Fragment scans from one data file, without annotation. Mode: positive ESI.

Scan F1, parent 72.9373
big peaks (> 50 %) at m/z 44.050; 45.034; 72.937.
mid-size peaks (15–50 %) at m/z 41.039; 42.034; 55.935.
small peaks (≤ 15 %) at m/z 57.031; 58.062.

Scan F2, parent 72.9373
big peaks (> 50 %) at m/z 44.050; 55.934; 72.937.
mid-size peaks (15–50 %) at m/z 41.038; 42.035; 45.034.
small peaks (≤ 15 %) at m/z 41.366; 43.000; 43.018; 43.255; 46.066; 56.338; 58.789.

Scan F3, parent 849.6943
big peaks (> 50 %) at m/z 849.690.
small peaks (≤ 15 %) at m/z 46.066; 158.963; 186.213; 227.177; 253.942; 295.227; 382.913; 472.891; 498.848; 509.835; 527.789; 593.456; 706.929; 768.616; 781.551; 782.566; 783.297; 786.561; 820.302; 828.182.

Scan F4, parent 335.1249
big peaks (> 50 %) at m/z 335.124.
mid-size peaks (15–50 %) at m/z 85.100; 179.102; 226.889; 233.050; 247.134; 279.059; 305.034.
small peaks (≤ 15 %) at m/z 151.072; 168.868; 222.860; 231.087; 233.095; 260.083; 279.108; 283.110; 317.198.

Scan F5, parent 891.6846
big peaks (> 50 %) at m/z 891.681.
small peaks (≤ 15 %) at m/z 158.961; 226.952; 564.080; 587.937; 619.819; 662.289; 756.782; 823.339; 832.575; 859.025.

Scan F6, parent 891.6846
big peaks (> 50 %) at m/z 891.682.
small peaks (≤ 15 %) at m/z 72.081; 90.977; 244.188; 339.167; 371.103; 430.904; 550.843; 602.297; 618.853; 697.730; 758.116; 823.664; 830.945; 845.732; 888.739.

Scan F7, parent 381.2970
big peaks (> 50 %) at m/z 381.297.
mid-size peaks (15–50 %) at m/z 122.071; 137.060; 166.059; 195.093; 222.052; 244.902; 335.209; 349.188.
small peaks (≤ 15 %) at m/z 46.066; 64.977; 122.098; 173.002; 225.845; 287.162; 312.951; 343.115.

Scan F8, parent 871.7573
big peaks (> 50 %) at m/z 574.489; 598.490; 871.754.
mid-size peaks (15–50 %) at m/z 123.078; 572.472; 573.492; 575.501; 576.504; 854.730.
small peaks (≤ 15 %) at m/z 71.083; 79.053; 81.071; 95.088; 135.114; 137.134; 226.945; 262.218; 263.233; 263.731; 296.205; 310.284; 314.164; 314.278; 317.241; 327.263; 335.252; 371.241; 452.375; 597.315; 597.485; 598.373; 599.490; 617.501; 836.715; 854.007; 855.758.

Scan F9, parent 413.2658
big peaks (> 50 %) at m/z 413.269.
mid-size peaks (15–50 %) at m/z 100.112; 189.015; 301.141.
small peaks (≤ 15 %) at m/z 58.960; 64.978; 140.972; 158.964; 159.057; 171.010; 195.886; 233.924; 233.958; 255.069; 276.805; 277.795; 278.816; 279.816; 293.803; 301.219; 307.822; 317.788; 323.816; 337.831; 351.812; 353.817; 367.799; 369.838.

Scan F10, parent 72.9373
big peaks (> 50 %) at m/z 44.050; 45.034; 55.934; 72.937.
mid-size peaks (15–50 %) at m/z 42.035; 43.017; 45.016; 55.054; 57.056.
small peaks (≤ 15 %) at m/z 41.038; 43.000; 44.997; 46.065; 56.014; 56.048; 58.064.

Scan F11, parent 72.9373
big peaks (> 50 %) at m/z 55.934; 72.937.
mid-size peaks (15–50 %) at m/z 41.027; 44.050; 45.034; 57.054.
small peaks (≤ 15 %) at m/z 41.052; 41.322; 43.017; 43.807; 44.013; 44.075; 55.052.

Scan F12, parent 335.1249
big peaks (> 50 %) at m/z 46.066; 335.126.
mid-size peaks (15–50 %) at m/z 90.974; 147.001; 149.020; 228.792; 333.156.
small peaks (≤ 15 %) at m/z 91.003; 98.094; 147.034; 189.121; 219.175; 293.252; 303.225; 303.245.

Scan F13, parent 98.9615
big peaks (> 50 %) at m/z 80.973.
mid-size peaks (15–50 %) at m/z 70.941.
small peaks (≤ 15 %) at m/z 56.026; 58.066; 62.961.

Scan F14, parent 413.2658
big peaks (> 50 %) at m/z 301.135; 413.268.
mid-size peaks (15–50 %) at m/z 90.975.
small peaks (≤ 15 %) at m/z 127.114; 162.947; 189.011; 190.020; 193.890; 212.918; 247.835; 271.907; 273.033; 277.800; 279.820; 301.944; 307.809; 312.078; 323.976; 325.791; 325.828; 329.181; 334.984; 337.823; 339.803; 340.188; 348.303; 349.096; 352.236; 367.799.

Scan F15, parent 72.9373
big peaks (> 50 %) at m/z 45.034; 55.935; 72.937.
mid-size peaks (15–50 %) at m/z 44.050.
small peaks (≤ 15 %) at m/z 43.017; 45.053; 56.351.

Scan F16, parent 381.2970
big peaks (> 50 %) at m/z 381.299.
mid-size peaks (15–50 %) at m/z 73.040; 90.976; 364.320.
small peaks (≤ 15 %) at m/z 46.066; 64.977; 73.072; 163.146; 197.918; 250.946; 281.072; 312.891; 312.969; 364.381.

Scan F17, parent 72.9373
big peaks (> 50 %) at m/z 44.050; 45.034; 72.937.
mid-size peaks (15–50 %) at m/z 41.040; 42.034; 44.013; 55.935.
small peaks (≤ 15 %) at m/z 41.339; 43.017; 45.014; 57.057; 70.066.

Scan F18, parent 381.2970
big peaks (> 50 %) at m/z 381.298.
mid-size peaks (15–50 %) at m/z 88.977; 90.976; 111.041; 160.040; 177.920.
small peaks (≤ 15 %) at m/z 159.118; 159.140; 160.071; 177.163; 177.177; 216.935; 219.205; 283.949; 313.911; 334.202; 363.258.

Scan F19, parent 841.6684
big peaks (> 50 %) at m/z 841.665.
small peaks (≤ 15 %) at m/z 148.095; 256.928; 440.846; 463.212; 498.894; 501.817; 559.496; 569.774; 636.981; 705.812; 727.753; 741.680; 773.792; 830.043.

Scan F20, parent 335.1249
big peaks (> 50 %) at m/z 335.124.
mid-size peaks (15–50 %) at m/z 90.978; 153.051.
small peaks (≤ 15 %) at m/z 89.058; 91.013; 153.105; 213.890; 226.892; 274.935; 292.294; 302.858; 302.894; 303.151; 303.229.

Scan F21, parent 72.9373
big peaks (> 50 %) at m/z 44.050; 45.034; 55.935; 72.937.
small peaks (≤ 15 %) at m/z 43.018; 43.038; 56.049; 57.053.

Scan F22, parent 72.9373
big peaks (> 50 %) at m/z 45.034; 55.935; 72.937.
mid-size peaks (15–50 %) at m/z 40.019; 41.039; 42.034; 43.018; 44.050; 56.049.
small peaks (≤ 15 %) at m/z 41.067; 43.058; 44.013; 44.480; 70.064; 71.073.

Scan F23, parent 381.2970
big peaks (> 50 %) at m/z 381.296.
mid-size peaks (15–50 %) at m/z 73.083; 80.944; 90.973; 97.100; 161.095; 255.237; 257.817; 265.030.
small peaks (≤ 15 %) at m/z 46.064; 163.139; 223.916; 235.049; 261.971; 272.785; 287.005; 291.225; 304.223; 309.129; 354.942; 379.116.

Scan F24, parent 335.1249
big peaks (> 50 %) at m/z 335.122.
mid-size peaks (15–50 %) at m/z 305.018.
small peaks (≤ 15 %) at m/z 64.014; 64.975; 119.044; 140.069; 160.991; 245.794; 289.140; 289.234.

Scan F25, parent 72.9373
big peaks (> 50 %) at m/z 42.034; 44.050; 45.034; 55.934; 72.937.
mid-size peaks (15–50 %) at m/z 43.036; 45.053.
small peaks (≤ 15 %) at m/z 40.160; 41.038; 43.019; 44.634; 55.054; 55.364; 56.050; 57.053; 71.068.

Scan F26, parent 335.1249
big peaks (> 50 %) at m/z 335.129.
mid-size peaks (15–50 %) at m/z 91.052; 154.987; 168.890; 219.171; 228.909; 258.992; 317.082.
small peaks (≤ 15 %) at m/z 90.976; 171.114; 177.126; 232.881; 261.121; 275.235; 303.232; 319.176.

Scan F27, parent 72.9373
big peaks (> 50 %) at m/z 45.035; 55.935; 72.937.
small peaks (≤ 15 %) at m/z 41.038; 42.999; 43.018; 44.050; 44.998; 45.118; 46.066; 55.962; 56.093; 57.057.

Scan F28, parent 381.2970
big peaks (> 50 %) at m/z 381.297.
mid-size peaks (15–50 %) at m/z 64.977.
small peaks (≤ 15 %) at m/z 65.011; 80.951; 80.968; 106.963; 107.085; 176.917; 245.906; 262.074; 262.110; 263.033; 269.873; 273.086; 274.106; 313.905; 314.105; 319.735; 321.142; 321.985; 349.256; 350.741; 379.299.

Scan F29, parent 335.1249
big peaks (> 50 %) at m/z 335.124.
mid-size peaks (15–50 %) at m/z 64.978; 76.997; 303.140.
small peaks (≤ 15 %) at m/z 62.983; 65.003; 69.068; 69.085; 90.976; 196.877; 219.149; 243.177; 244.877; 261.120; 265.232; 279.037; 299.194; 303.224; 305.034; 317.141.

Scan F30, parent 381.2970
big peaks (> 50 %) at m/z 381.292.
mid-size peaks (15–50 %) at m/z 59.011; 89.058; 90.976; 97.098.
small peaks (≤ 15 %) at m/z 59.032; 89.097; 91.978; 117.957; 223.094; 260.133; 294.044; 296.140; 327.039; 335.250; 349.201.

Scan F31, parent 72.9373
big peaks (> 50 %) at m/z 44.050; 55.935; 72.937.
mid-size peaks (15–50 %) at m/z 41.038; 45.033.
small peaks (≤ 15 %) at m/z 45.057.

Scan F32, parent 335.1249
big peaks (> 50 %) at m/z 335.121.
mid-size peaks (15–50 %) at m/z 43.054; 90.976; 240.870; 258.993.
small peaks (≤ 15 %) at m/z 99.115; 102.955; 123.080; 154.023; 164.917; 240.942; 243.168; 259.037.

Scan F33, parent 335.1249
big peaks (> 50 %) at m/z 335.124.
mid-size peaks (15–50 %) at m/z 64.978.
small peaks (≤ 15 %) at m/z 46.066; 87.979; 90.977; 211.173; 213.015; 218.112; 229.799; 258.985; 275.164; 280.298.

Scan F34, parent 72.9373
big peaks (> 50 %) at m/z 44.050; 45.034; 55.934; 72.937.
mid-size peaks (15–50 %) at m/z 41.027; 41.039; 42.035; 43.018; 55.054.
small peaks (≤ 15 %) at m/z 44.167; 45.534; 51.700; 55.963; 70.066; 71.068.

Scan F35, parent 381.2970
big peaks (> 50 %) at m/z 90.977; 232.120; 381.298.
mid-size peaks (15–50 %) at m/z 64.977; 98.972; 99.115; 166.925; 179.048; 236.059; 309.242.
small peaks (≤ 15 %) at m/z 46.065; 91.009; 176.918; 217.120; 223.001; 273.796; 274.048; 289.176; 349.124; 363.186; 364.320.

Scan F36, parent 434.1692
big peaks (> 50 %) at m/z 237.078.
small peaks (≤ 15 %) at m/z 44.058; 57.070; 64.979; 71.084; 73.047; 106.068; 133.047; 163.058; 164.062; 205.052; 238.077; 281.053; 309.199; 312.101; 393.295; 400.831.

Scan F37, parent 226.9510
big peaks (> 50 %) at m/z 90.977.
small peaks (≤ 15 %) at m/z 69.070; 73.037; 99.076; 137.006; 158.965; 166.865; 167.017; 170.865; 177.084.

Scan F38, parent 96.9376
big peaks (> 50 %) at m/z 55.946; 68.983; 68.993.
mid-size peaks (15–50 %) at m/z 67.054; 77.036.
small peaks (≤ 15 %) at m/z 69.094.

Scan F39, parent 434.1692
big peaks (> 50 %) at m/z 237.079.
mid-size peaks (15–50 %) at m/z 163.061; 238.081.
small peaks (≤ 15 %) at m/z 57.069; 85.101; 90.051; 119.033; 325.203.

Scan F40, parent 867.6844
big peaks (> 50 %) at m/z 867.681.
small peaks (≤ 15 %) at m/z 226.950; 288.909; 362.922; 472.902; 573.473; 596.086; 672.780; 716.885; 798.447; 829.191; 854.791.

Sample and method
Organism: Homo sapiens
Acquired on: 6545 Q-TOF LC/MS
Title: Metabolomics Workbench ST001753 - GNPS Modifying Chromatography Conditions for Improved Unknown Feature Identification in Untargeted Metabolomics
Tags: GNPS
